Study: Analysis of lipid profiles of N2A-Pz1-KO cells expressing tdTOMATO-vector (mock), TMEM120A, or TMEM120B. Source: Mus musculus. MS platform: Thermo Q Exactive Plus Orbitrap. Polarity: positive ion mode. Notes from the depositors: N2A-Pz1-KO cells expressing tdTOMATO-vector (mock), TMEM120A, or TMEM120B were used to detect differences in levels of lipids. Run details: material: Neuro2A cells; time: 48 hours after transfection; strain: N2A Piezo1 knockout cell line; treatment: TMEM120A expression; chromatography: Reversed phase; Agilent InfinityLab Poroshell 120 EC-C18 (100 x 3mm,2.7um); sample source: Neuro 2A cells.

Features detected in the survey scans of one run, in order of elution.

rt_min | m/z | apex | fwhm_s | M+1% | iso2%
18.54 | 991.9426 | 1.5e5 | 13 | 34 | -
18.55 | 967.8650 | 4.3e5 | 13 | 69 | -
18.57 | 906.8838 | 3.6e5 | 14 | 62 | -
18.57 | 1032.9881 | 1.1e5 | 13 | 75 | -
18.58 | 724.6957 | 2.2e5 | 12 | - | -
18.61 | 932.8995 | 1.7e5 | 15 | - | -
18.61 | 703.6353 | 1.0e5 | 12 | - | -
18.62 | 990.9335 | 4.1e5 | 15 | - | -
18.62 | 993.8806 | 2.3e5 | 15 | 82 | 29
18.62 | 725.6991 | 1.3e5 | 12 | - | -
18.63 | 933.9029 | 1.1e5 | 16 | - | -
18.65 | 1014.9411 | 3.0e5 | 16 | 73 | -
18.78 | 964.9618 | 2.2e5 | 12 | 69 | 26
18.78 | 878.8611 | 1.2e5 | 12 | - | -
18.78 | 950.9098 | 1.1e5 | 16 | 66 | -
18.79 | 565.5550 | 2.4e5 | 14 | 46 | -
18.80 | 899.8392 | 7.1e5 | 13 | 65 | 26
18.80 | 979.9811 | 1.2e5 | 12 | 44 | -
18.81 | 877.8577 | 1.8e5 | 12 | - | -
18.81 | 621.6175 | 1.2e5 | 13 | 47 | 13
18.81 | 537.5238 | 1.7e5 | 13 | 41 | -
18.81 | 593.5862 | 1.6e5 | 14 | 48 | 12
18.82 | 978.9777 | 1.8e5 | 12 | - | -
18.83 | 1004.9934 | 1.8e5 | 15 | 75 | 28
18.83 | 976.9256 | 1.4e5 | 16 | 68 | -
18.84 | 925.8546 | 8.9e5 | 15 | 64 | 22
18.86 | 990.9775 | 2.6e5 | 13 | 67 | 24
18.86 | 949.9338 | 2.3e5 | 14 | 32 | -
18.86 | 923.9128 | 2.2e5 | 15 | - | -
18.87 | 563.5393 | 9.3e4 | 13 | - | -
18.87 | 903.8730 | 1.6e5 | 12 | 64 | 27
18.87 | 953.8770 | 9.6e4 | 14 | - | -
18.88 | 974.9458 | 1.4e5 | 15 | 73 | -
18.93 | 951.8703 | 3.8e5 | 15 | 69 | -
18.98 | 972.9308 | 2.4e5 | 16 | 69 | -
19.07 | 969.8810 | 2.0e5 | 12 | 62 | 25
19.09 | 908.8997 | 1.2e5 | 13 | - | -
19.09 | 993.9528 | 1.0e5 | 13 | - | -
19.12 | 934.9153 | 1.9e5 | 15 | - | -
19.13 | 995.8966 | 2.7e5 | 14 | 81 | -
19.14 | 1021.9123 | 1.3e5 | 15 | 71 | -
19.14 | 935.9187 | 1.3e5 | 14 | 37 | -
19.15 | 1017.9603 | 4.9e5 | 14 | 42 | -
19.18 | 1016.9569 | 6.5e5 | 15 | - | -
19.19 | 1043.9761 | 9.0e4 | 17 | - | -
19.21 | 752.7271 | 5.0e5 | 12 | 57 | 16
19.21 | 757.6824 | 2.2e5 | 11 | - | -
19.23 | 1042.9727 | 1.2e5 | 18 | - | -
19.26 | 758.6858 | 1.2e5 | 12 | - | -
19.40 | 927.8705 | 4.1e5 | 13 | 66 | 23
19.40 | 992.9932 | 1.1e5 | 12 | - | -
19.43 | 953.8859 | 5.1e5 | 14 | 68 | -
19.43 | 1019.0088 | 1.2e5 | 13 | 84 | 32
19.43 | 1033.0246 | 9.4e4 | 13 | 69 | 30
19.43 | 1007.0090 | 9.3e4 | 11 | - | -
19.44 | 977.9649 | 1.2e5 | 15 | 40 | -
19.44 | 565.5551 | 9.1e4 | 13 | - | -
19.46 | 955.8926 | 1.2e5 | 15 | 30 | -
19.47 | 979.9018 | 1.9e5 | 16 | - | -
19.48 | 975.9498 | 5.2e5 | 15 | 46 | -
19.51 | 974.9464 | 7.3e5 | 16 | - | -
19.52 | 980.9052 | 1.3e5 | 15 | - | -
19.70 | 992.9574 | 3.1e5 | 13 | 71 | -
19.72 | 1023.9283 | 1.4e5 | 13 | 71 | 26
19.74 | 1018.9730 | 5.7e5 | 14 | 73 | 28
19.76 | 1046.9964 | 1.1e5 | 17 | - | -
19.79 | 1044.9887 | 3.5e5 | 16 | 78 | -
19.89 | 1071.0042 | 9.5e4 | 18 | - | -
19.94 | 780.7585 | 2.0e5 | 12 | 61 | 15
19.95 | 759.6982 | 9.7e4 | 13 | 53 | 18
20.07 | 950.9468 | 6.4e5 | 12 | 69 | 23
20.07 | 955.9020 | 1.9e5 | 13 | - | -
20.09 | 956.9054 | 1.2e5 | 13 | - | -
20.11 | 982.9210 | 1.7e5 | 15 | 39 | 9
20.11 | 1004.9890 | 9.7e4 | 15 | 56 | -
20.12 | 976.9625 | 7.5e5 | 16 | 71 | 28
20.14 | 981.9176 | 2.2e5 | 15 | - | -
20.17 | 1002.9781 | 2.6e5 | 17 | 76 | -
20.37 | 1020.9890 | 9.2e4 | 15 | 76 | 29
20.44 | 1047.0045 | 3.5e5 | 15 | 80 | 28
20.52 | 1073.0201 | 3.3e5 | 15 | 78 | 32
20.62 | 1099.0357 | 1.1e5 | 19 | 76 | -
20.76 | 369.3512 | 4.0e5 | 15 | 31 | 5
20.84 | 978.9781 | 1.9e5 | 13 | 73 | -
20.87 | 1004.9936 | 2.6e5 | 16 | 69 | 28
20.91 | 1031.0093 | 9.9e4 | 18 | 77 | 36
20.98 | 307.0991 | 9.2e4 | 278 | 14 | -
21.21 | 1075.0355 | 2.2e5 | 15 | 77 | 31
21.31 | 1101.0513 | 2.3e5 | 17 | 81 | -
21.50 | 360.3232 | 2.8e5 | 255 | - | -
21.59 | 375.1562 | 1.8e5 | 260 | - | -
21.68 | 1033.0249 | 1.1e5 | 16 | - | -
22.08 | 516.2086 | 2.4e5 | 18 | - | -
22.19 | 383.2036 | 4.9e5 | 234 | 21 | -
22.19 | 365.1356 | 1.6e5 | 172 | - | -
22.19 | 365.1056 | 1.5e5 | 15 | - | -
22.19 | 399.1781 | 1.2e5 | 13 | 20 | 8
22.19 | 360.1501 | 1.1e5 | 16 | 16 | -
22.25 | 515.0083 | 2.3e5 | 9 | - | -
22.25 | 337.1043 | 1.5e5 | 167 | 23 | -
22.25 | 597.0112 | 9.1e4 | 9 | 16 | -
22.26 | 433.0049 | 3.8e5 | 10 | 11 | 2
22.26 | 351.0016 | 4.9e5 | 9 | 9 | 2
22.26 | 874.6540 | 1.4e5 | 16 | 60 | 16
22.27 | 812.5424 | 1.2e5 | 11 | 51 | -
22.28 | 329.0071 | 1.4e5 | 21 | 10 | 14
22.29 | 846.6228 | 1.2e5 | 16 | 51 | 16
22.38 | 790.5600 | 3.7e5 | 17 | 46 | 12
22.38 | 762.5288 | 9.0e4 | 17 | 46 | 13
22.58 | 404.9933 | 1.1e5 | 26 | - | -
22.63 | 322.9901 | 1.9e5 | 26 | 10 | 16
22.64 | 319.0551 | 1.2e5 | 27 | 6 | 15
22.66 | 301.0445 | 1.3e5 | 24 | 11 | 17
22.72 | 496.9571 | 1.7e5 | 33 | - | -
